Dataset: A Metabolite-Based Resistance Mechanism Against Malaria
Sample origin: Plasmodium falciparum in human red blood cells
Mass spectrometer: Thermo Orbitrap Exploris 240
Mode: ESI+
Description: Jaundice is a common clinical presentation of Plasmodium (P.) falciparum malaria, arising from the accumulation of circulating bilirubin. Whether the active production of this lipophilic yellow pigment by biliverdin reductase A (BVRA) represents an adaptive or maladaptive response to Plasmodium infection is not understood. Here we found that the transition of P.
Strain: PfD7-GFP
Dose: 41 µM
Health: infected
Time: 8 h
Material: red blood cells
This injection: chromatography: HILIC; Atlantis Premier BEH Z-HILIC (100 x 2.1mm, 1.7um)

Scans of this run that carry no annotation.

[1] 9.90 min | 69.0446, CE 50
strong (>30%): 69.045
medium (5-30%): 46.509

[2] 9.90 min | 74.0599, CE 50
strong (>30%): 46.065

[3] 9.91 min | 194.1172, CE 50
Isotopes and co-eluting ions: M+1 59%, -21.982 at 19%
strong (>30%): 58.065 135.044 194.117
medium (5-30%): 107.049

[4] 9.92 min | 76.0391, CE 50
strong (>30%): 50.412 55.709 57.054 76.039

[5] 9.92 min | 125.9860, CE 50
strong (>30%): 45.074 48.520 73.632 98.954 108.045

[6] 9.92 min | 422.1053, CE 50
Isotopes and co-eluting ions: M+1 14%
strong (>30%): 63.400 82.580 97.582 158.311 244.101

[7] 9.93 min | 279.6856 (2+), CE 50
strong (>30%): 61.430 63.340 70.354 87.339 125.056 177.174 206.152 261.576 279.685 520.985

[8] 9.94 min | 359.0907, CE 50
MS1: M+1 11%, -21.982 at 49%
strong (>30%): 191.040
medium (5-30%): 62.981 86.791 89.017 106.675 189.310

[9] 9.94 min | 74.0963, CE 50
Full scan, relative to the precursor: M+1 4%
strong (>30%): 74.096
medium (5-30%): 46.065

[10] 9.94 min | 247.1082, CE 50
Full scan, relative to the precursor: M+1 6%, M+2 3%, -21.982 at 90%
strong (>30%): 144.993
medium (5-30%): 61.857 155.664

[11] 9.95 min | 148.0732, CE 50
strong (>30%): 84.044 85.048 131.053
medium (5-30%): 130.050

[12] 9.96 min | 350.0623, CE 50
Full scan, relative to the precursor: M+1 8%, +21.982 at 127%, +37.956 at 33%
strong (>30%): 99.972 116.998 117.983 140.999 160.004
medium (5-30%): 50.922 111.033 159.008

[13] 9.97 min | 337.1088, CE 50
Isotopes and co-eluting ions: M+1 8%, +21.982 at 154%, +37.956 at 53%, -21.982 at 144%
strong (>30%): 62.045 102.907 191.041

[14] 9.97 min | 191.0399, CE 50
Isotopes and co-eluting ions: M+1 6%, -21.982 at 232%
strong (>30%): 191.040
medium (5-30%): 55.915 62.982 173.030

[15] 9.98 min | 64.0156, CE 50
strong (>30%): 44.274 49.232

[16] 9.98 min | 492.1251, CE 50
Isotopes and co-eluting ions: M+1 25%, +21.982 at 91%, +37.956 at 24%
strong (>30%): 54.687 59.057 308.457 399.292 470.994

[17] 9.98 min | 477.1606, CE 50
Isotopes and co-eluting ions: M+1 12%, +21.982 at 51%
strong (>30%): 53.802 86.168 99.159 285.448 313.088 324.207 390.087

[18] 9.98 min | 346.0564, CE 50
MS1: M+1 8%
strong (>30%): 71.917 85.055 128.002 128.987 150.168

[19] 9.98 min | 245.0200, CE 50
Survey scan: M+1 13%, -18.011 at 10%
strong (>30%): 98.678 116.999 117.982 134.694 149.285 209.827

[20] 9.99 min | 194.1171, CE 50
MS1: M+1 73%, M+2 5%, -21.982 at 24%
strong (>30%): 135.044 194.118
medium (5-30%): 58.065 107.049

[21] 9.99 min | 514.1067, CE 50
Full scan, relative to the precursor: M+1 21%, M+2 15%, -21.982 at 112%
strong (>30%): 71.092 168.942 195.991 240.988 278.164 281.006 324.050

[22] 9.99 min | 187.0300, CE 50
strong (>30%): 91.054 118.065 118.967 119.975

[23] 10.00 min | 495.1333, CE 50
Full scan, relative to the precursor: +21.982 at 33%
strong (>30%): 90.342 160.867 314.744 334.993

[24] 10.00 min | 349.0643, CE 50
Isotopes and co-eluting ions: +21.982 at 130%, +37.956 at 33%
strong (>30%): 159.006
medium (5-30%): 116.001 116.984 200.033 329.162

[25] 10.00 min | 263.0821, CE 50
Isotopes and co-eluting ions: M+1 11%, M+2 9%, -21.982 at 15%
strong (>30%): 114.055 154.431 205.307 263.084

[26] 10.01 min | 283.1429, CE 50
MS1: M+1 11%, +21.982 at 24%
strong (>30%): 89.060 239.106
medium (5-30%): 191.130

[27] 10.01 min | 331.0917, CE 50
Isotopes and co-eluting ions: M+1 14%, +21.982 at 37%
strong (>30%): 124.007 142.018 203.034 226.050

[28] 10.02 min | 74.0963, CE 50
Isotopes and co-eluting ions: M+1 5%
strong (>30%): 74.096
medium (5-30%): 46.065

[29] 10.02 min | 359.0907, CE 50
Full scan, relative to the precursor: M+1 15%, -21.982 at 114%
strong (>30%): 191.040
medium (5-30%): 57.901 60.786 70.144 101.501 141.767 149.476 158.739

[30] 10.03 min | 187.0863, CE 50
strong (>30%): 53.030 118.967 119.975 187.087

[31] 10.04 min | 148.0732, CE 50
strong (>30%): 84.044 85.048 131.053
weak (<5%): 130.050

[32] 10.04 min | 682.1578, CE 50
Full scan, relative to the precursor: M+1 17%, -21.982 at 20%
strong (>30%): 245.944 318.981 355.994 391.026 470.354

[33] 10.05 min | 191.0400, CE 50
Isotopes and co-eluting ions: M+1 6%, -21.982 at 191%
strong (>30%): 191.040
medium (5-30%): 44.368 108.564 173.030 176.467

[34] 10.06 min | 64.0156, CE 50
strong (>30%): 41.654 42.016 43.184 43.303 43.440 43.553 47.173 48.531 48.993 49.954 50.372 50.728 50.731 52.283 54.490 55.012 57.281 57.915 59.182 59.594

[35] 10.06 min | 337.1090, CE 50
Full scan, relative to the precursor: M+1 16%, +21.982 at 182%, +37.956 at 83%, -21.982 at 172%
strong (>30%): 53.574 58.863 74.971 75.649 93.247 138.185 273.185

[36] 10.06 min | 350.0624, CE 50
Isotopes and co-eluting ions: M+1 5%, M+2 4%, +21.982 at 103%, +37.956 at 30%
strong (>30%): 116.999 117.982 160.004 188.133 224.994
medium (5-30%): 62.010

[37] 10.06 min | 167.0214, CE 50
strong (>30%): 84.960
medium (5-30%): 51.631 52.612 73.414 76.412 125.986 150.654

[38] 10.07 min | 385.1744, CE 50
strong (>30%): 89.880 192.842 239.948 241.950

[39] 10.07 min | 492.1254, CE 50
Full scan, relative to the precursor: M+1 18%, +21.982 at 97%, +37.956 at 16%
strong (>30%): 57.532 87.092 97.544 124.224 254.002 386.685 422.616

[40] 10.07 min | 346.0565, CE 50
strong (>30%): 58.234 71.943

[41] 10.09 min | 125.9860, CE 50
strong (>30%): 48.834 108.044 123.587

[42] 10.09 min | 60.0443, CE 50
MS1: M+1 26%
strong (>30%): 43.018 60.044
weak (<5%): 42.034

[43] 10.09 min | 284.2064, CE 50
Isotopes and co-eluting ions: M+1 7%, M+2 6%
strong (>30%): 52.328 79.579 115.371 118.911 131.812 221.865 228.414 270.540

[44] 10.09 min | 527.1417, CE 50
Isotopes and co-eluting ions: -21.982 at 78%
strong (>30%): 72.994 176.923 191.041 380.021 426.774

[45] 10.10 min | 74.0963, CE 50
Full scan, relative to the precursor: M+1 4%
strong (>30%): 74.096
medium (5-30%): 46.065

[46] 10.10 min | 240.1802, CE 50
strong (>30%): 70.869 100.299 114.769 218.336

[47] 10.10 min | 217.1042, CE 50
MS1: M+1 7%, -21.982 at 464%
strong (>30%): 86.539 126.643 217.105

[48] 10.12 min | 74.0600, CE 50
strong (>30%): 46.065
medium (5-30%): 74.060

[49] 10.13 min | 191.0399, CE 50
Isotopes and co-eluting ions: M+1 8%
strong (>30%): 69.913 72.149 81.712 126.471 156.033 172.347 191.039

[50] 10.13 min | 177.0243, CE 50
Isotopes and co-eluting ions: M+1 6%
strong (>30%): 47.826 72.915 113.909 177.026
medium (5-30%): 52.515 82.279 143.270

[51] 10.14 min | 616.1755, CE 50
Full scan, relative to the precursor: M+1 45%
strong (>30%): 497.144 498.153 557.165 616.173
medium (5-30%): 104.894 152.815 475.302 557.740 607.482
